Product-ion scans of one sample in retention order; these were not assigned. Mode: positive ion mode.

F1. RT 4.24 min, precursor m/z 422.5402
149.012	100
131.002	80
167.025	65
100.991	16
189.009	9
116.987	9
393.983	9
134.997	9
245.941	8
112.991	8
185.036	7
150.013	7
202.107	7

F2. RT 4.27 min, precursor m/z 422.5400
149.012	100
131.002	94
167.021	42
98.975	18
112.990	13
415.972	12
393.971	11
100.991	10
151.009	10
145.048	9
223.049	9

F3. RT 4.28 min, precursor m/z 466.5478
189.008	100
98.974	63
149.012	53
209.032	40
158.996	39
116.985	38
128.987	38
146.996	37
110.976	37
167.025	33
173.016	33
191.023	33
201.008	32
131.003	29

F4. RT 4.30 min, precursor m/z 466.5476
189.009	100
98.975	89
170.999	81
237.032	77
110.976	63
167.023	52
149.013	51
116.984	48
221.030	45
131.001	42
134.993	41
158.998	37

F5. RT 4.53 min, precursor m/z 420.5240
149.014	100
131.002	85
167.023	43
393.978	15
223.048	13
112.992	11
98.973	10
123.080	9
277.137	9

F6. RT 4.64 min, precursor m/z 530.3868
530.385	100
149.012	8
81.071	6
116.106	6
209.026	6
383.020	6

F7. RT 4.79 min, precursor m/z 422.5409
149.013	100
131.001	97
167.023	41
116.987	15
331.951	13
415.970	12
393.974	12
112.991	12
98.973	11
137.014	8
223.052	8
231.012	7

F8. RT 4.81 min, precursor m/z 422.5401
149.012	100
131.001	87
167.022	42
393.972	16
98.976	16
331.957	11
112.989	9
185.032	8
373.966	8
333.950	7
237.025	7
415.973	7
202.106	7
229.035	7
134.996	7
223.055	7

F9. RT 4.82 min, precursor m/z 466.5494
149.014	100
98.973	93
131.003	92
146.996	83
189.004	73
191.020	73
143.003	59
167.021	57
110.974	46
158.998	44
280.995	42
128.987	42

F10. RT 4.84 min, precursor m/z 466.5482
110.976	100
98.975	94
131.003	62
146.998	61
189.010	61
116.985	58
239.045	58
202.111	56
331.955	55
169.021	49

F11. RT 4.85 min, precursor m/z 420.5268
149.012	100
131.002	72
167.023	51
112.991	13
219.021	12
415.983	9
311.943	9
331.951	9
116.986	9
228.998	9

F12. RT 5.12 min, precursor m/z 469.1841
133.066	100
469.185	95
130.999	68
189.005	57
98.976	44
149.011	43
319.121	42
145.056	29
170.996	29
201.013	27
219.023	25

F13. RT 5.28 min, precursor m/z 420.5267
149.013	100
131.002	74
167.023	47
393.969	18
98.973	14
223.051	14
221.034	11
116.985	11
170.998	10
239.047	9
231.992	9

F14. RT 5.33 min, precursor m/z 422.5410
149.012	100
131.001	70
167.024	55
393.971	15
112.992	13
98.974	13
223.052	12
290.931	11
237.028	10
189.007	10
123.119	9
133.065	9
413.977	9
288.976	9
265.068	8
185.038	8

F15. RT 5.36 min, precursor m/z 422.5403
149.013	100
131.002	88
167.024	38
112.990	16
393.971	14
331.953	10
98.974	9
116.986	9
241.061	8
132.005	7
168.005	7

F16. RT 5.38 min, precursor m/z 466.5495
149.013	100
98.974	79
131.003	58
134.998	54
170.997	53
116.985	52
167.021	45
207.017	39
191.026	39
463.363	34
161.012	32
240.992	32
189.010	31

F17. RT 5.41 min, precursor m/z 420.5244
149.012	100
131.001	99
167.023	76
393.975	23
331.959	16
112.992	15
257.060	15
98.975	14
289.943	13
185.037	11

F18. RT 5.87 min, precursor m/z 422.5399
131.002	100
149.013	77
167.024	47
413.980	20
393.968	14
134.996	13
100.990	11
98.976	11
327.998	10
223.050	10
377.022	10

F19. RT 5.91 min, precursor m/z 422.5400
131.002	100
149.013	95
167.023	52
98.975	19
112.991	16
393.968	14
377.017	12
186.992	12
331.959	12
223.048	11

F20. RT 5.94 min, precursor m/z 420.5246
131.002	100
149.013	77
167.024	57
98.974	18
191.025	14
393.970	14
112.989	12

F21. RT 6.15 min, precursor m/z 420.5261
149.013	100
131.002	83
167.024	55
170.998	20
393.974	19
112.989	16
265.062	16

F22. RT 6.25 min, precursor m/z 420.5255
149.014	100
131.002	93
167.021	35
134.999	19
112.991	18
228.961	14

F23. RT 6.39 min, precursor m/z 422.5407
149.013	100
131.002	75
167.023	37
112.989	21
98.974	12
185.033	11
255.032	10
291.941	10

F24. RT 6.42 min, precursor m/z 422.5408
131.002	100
149.013	92
167.024	37
98.973	19
189.008	17
331.958	16
229.969	12
257.041	12
58.960	12
241.002	12

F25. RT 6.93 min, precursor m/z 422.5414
149.012	100
131.001	88
167.024	85
393.973	23
223.051	22
98.975	21
123.117	16
291.939	15

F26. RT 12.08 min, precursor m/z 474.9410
135.003	100
132.987	19
226.953	16
473.343	14
203.055	12
365.104	10
158.965	10
270.980	9
184.981	8
90.977	8
156.986	5
296.994	5
202.993	5

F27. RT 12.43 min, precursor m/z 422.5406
131.001	100
167.024	73
149.012	65
277.926	17
247.908	16
112.989	14
339.006	14
373.968	13
58.960	12
116.987	12
265.918	11
215.907	11
262.912	11
278.927	10
292.953	10
353.957	10

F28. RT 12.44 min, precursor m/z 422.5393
149.012	100
131.002	90
167.026	49
247.908	19
393.977	12
289.938	12
248.923	11
206.903	11
134.996	11
252.907	10
265.923	10
373.965	10
413.980	10

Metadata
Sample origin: Malus domestica
MS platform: maXis
Study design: Metabolic profiling of apple cider and apple skin from four apple varieties (Fuji, Ribston Pippin, Newtown Pippin, Granny ). Samples were extracted with alcohol-water mixtures and analysed by LC-MS/MS. Solvent blanks and standard mixes serve as controls.
Strain: Fuji
Material: apple cider
